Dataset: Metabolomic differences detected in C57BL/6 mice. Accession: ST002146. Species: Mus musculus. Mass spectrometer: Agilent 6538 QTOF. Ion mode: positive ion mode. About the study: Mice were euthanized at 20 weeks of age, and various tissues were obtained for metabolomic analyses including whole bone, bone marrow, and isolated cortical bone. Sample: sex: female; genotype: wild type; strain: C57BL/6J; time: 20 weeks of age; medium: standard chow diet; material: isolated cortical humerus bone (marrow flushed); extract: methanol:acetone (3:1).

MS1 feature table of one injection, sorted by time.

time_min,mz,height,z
17.35,191.938,1.1e3,-
17.37,141.957,3.0e3,-
17.37,137.102,1.4e3,-
17.39,231.905,1.4e3,-
17.39,216.918,1.3e3,-
17.41,134.887,2.0e3,-
17.44,198.909,1.8e3,-
17.44,294.896,1.8e3,-
17.44,215.119,1.5e3,-
17.46,120.968,4.6e3,-
17.46,226.948,2.1e3,-
17.46,218.915,1.6e3,-
17.48,138.101,3.9e3,-
17.48,134.891,2.1e3,-
17.48,277.210,1.2e3,-
17.51,226.901,1.8e3,-
17.51,126.961,1.7e3,-
17.51,149.042,1.2e3,-
17.51,347.125,1.1e3,-
17.53,143.995,1.6e3,-
17.53,214.136,1.5e3,-
17.55,147.028,3.5e3,-
17.55,125.984,2.1e3,-
17.57,126.124,2.5e3,-
17.60,267.113,1.3e3,-
17.60,114.088,1.3e3,-
17.62,240.958,1.7e3,-
17.62,250.174,1.1e3,-
17.66,267.119,1.7e3,-
17.66,137.102,1.5e3,-
17.66,231.905,1.4e3,-
17.69,133.004,1.5e3,-
17.71,239.234,1.6e3,-
17.73,138.097,3.2e3,-
17.73,276.881,1.2e3,-
17.75,158.976,2.1e3,-
17.75,245.095,1.4e3,-
17.75,116.102,1.3e3,-
17.78,111.943,2.4e3,-
17.78,316.794,1.1e3,-
17.80,231.900,1.3e3,-
17.80,305.154,1.1e3,-
17.85,301.134,1.9e3,-
17.85,239.228,1.7e3,-
17.87,183.976,1.1e3,-
17.89,120.964,6.0e3,-
17.89,110.067,1.7e3,-
17.89,133.008,1.6e3,-
17.89,420.839,1.3e3,-
17.89,243.936,1.3e3,-
17.91,174.874,1.1e3,-
17.94,220.932,2.2e3,-
17.94,161.977,1.9e3,-
17.94,121.964,1.3e3,-
17.94,277.210,1.2e3,-
17.94,204.889,1.1e3,-
17.96,226.948,2.0e3,-
17.96,200.901,1.1e3,-
17.98,291.187,1.4e3,-
17.98,276.886,1.2e3,-
18.00,193.159,1.2e3,-
18.00,342.231,1.1e3,-
18.03,196.962,1.1e3,-
18.05,166.936,3.6e3,-
18.05,231.905,1.1e3,-
18.07,168.933,3.6e3,-
18.07,130.998,2.7e3,-
18.07,178.903,1.3e3,-
18.10,285.271,2.5e3,-
18.10,102.951,1.6e3,-
18.12,195.909,1.4e3,-
18.16,217.103,4.8e3,-
18.19,244.915,3.5e3,-
18.19,226.901,2.4e3,-
18.21,267.113,1.2e3,-
18.25,138.101,3.2e3,-
18.25,150.933,1.5e3,-
18.25,143.995,1.2e3,-
18.28,111.940,2.1e3,-
18.28,250.174,1.5e3,-
18.28,414.266,1.5e3,-
18.28,296.882,1.1e3,-
18.30,223.935,1.2e3,-
18.32,137.962,3.5e3,-
18.32,285.276,2.7e3,-
18.32,126.957,2.0e3,-
18.35,134.887,3.7e3,-
18.35,245.127,1.1e3,-
18.37,192.937,4.5e3,-
18.37,130.998,2.7e3,-
18.39,172.856,1.1e3,-
18.44,173.076,1.1e3,-
18.44,224.909,1.1e3,-
18.44,210.901,1.1e3,-
18.46,168.951,2.6e3,-
18.46,138.097,2.6e3,-
18.46,149.042,1.5e3,-
18.46,297.164,1.5e3,-
18.46,174.874,1.2e3,-
18.48,214.910,3.1e3,-
18.48,209.978,1.4e3,-
18.48,218.915,1.2e3,-
18.50,158.972,3.0e3,-
18.50,148.906,2.3e3,-
18.50,305.154,1.5e3,-
18.53,150.912,1.5e3,-
18.53,231.249,1.3e3,-
18.55,149.935,1.4e3,-
18.57,107.006,3.4e3,-
18.57,285.271,2.4e3,1
18.57,137.106,1.6e3,-
18.57,120.078,1.3e3,-
18.57,267.113,1.2e3,-
18.59,240.953,1.9e3,-
18.59,172.861,1.5e3,-
18.62,110.056,1.4e3,-
18.62,245.095,1.2e3,-
18.66,231.905,1.3e3,-
18.66,236.851,1.1e3,-
18.69,217.097,4.4e3,-
18.69,183.971,1.4e3,-
18.71,125.984,2.2e3,-
18.71,226.948,1.5e3,-
18.71,198.909,1.4e3,-
18.71,342.231,1.1e3,-
18.73,193.928,3.2e3,-
18.73,126.961,2.8e3,-
18.73,425.210,1.2e3,-
18.78,168.951,3.3e3,-
18.78,121.968,1.7e3,-
18.80,133.924,3.8e3,-
18.82,111.943,2.5e3,-
18.82,150.933,2.4e3,-
18.82,130.922,2.1e3,-
18.82,239.234,1.5e3,-
18.84,142.974,3.2e3,-
18.84,285.271,2.7e3,-
18.84,317.203,1.1e3,-
18.87,138.101,2.1e3,-
18.87,210.906,1.4e3,-
18.87,269.129,1.4e3,-
18.87,104.897,1.2e3,-
18.89,267.113,1.4e3,-
18.91,214.915,3.3e3,-
18.91,158.972,2.9e3,-
18.91,160.176,1.4e3,-
18.94,172.861,2.1e3,-
18.94,270.912,1.7e3,-
18.94,260.886,1.1e3,-
18.96,220.932,1.6e3,-
18.96,245.095,1.6e3,-
18.98,152.901,3.5e3,-
18.98,128.069,1.1e3,-
19.03,110.941,6.2e3,-
19.03,99.998,2.0e3,-
19.03,285.276,1.8e3,-
19.03,143.149,1.2e3,-
19.05,143.995,1.6e3,-
19.05,1222.976,1.1e3,-
19.07,246.857,3.8e3,-
19.07,132.899,3.4e3,-
19.07,177.950,1.5e3,-
19.07,1559.909,1.5e3,-
19.07,267.266,1.3e3,-
19.07,143.991,1.2e3,-
19.09,116.973,4.8e3,-
19.09,138.994,3.4e3,-
19.09,217.857,1.1e3,-
19.12,162.903,2.2e3,-
19.12,111.943,2.1e3,-
19.12,121.968,2.0e3,-
19.12,210.906,1.3e3,-
19.12,231.900,1.2e3,-
19.12,209.978,1.2e3,-
19.12,159.965,1.1e3,-
19.14,108.957,5.7e3,-
19.14,134.891,4.3e3,-
19.14,126.965,2.6e3,-
19.16,128.948,3.2e3,-
19.16,191.938,2.4e3,-
19.16,128.069,1.6e3,-
19.19,110.067,1.7e3,-
19.19,289.119,1.3e3,-
19.19,1543.934,1.1e3,-
19.23,150.912,2.5e3,-
19.23,172.856,2.0e3,-
19.23,216.918,1.3e3,-
19.25,114.955,4.9e3,-
19.25,193.928,3.8e3,-
19.28,305.239,1.4e3,-
19.30,164.992,2.9e3,-
19.30,174.947,1.4e3,-
19.32,134.891,4.3e3,-
19.32,175.915,3.9e3,-
19.32,126.961,2.9e3,-
19.32,137.102,1.6e3,-
19.32,215.119,1.1e3,-
19.34,291.187,1.2e3,-
19.34,210.906,1.1e3,-
19.37,110.056,1.6e3,-
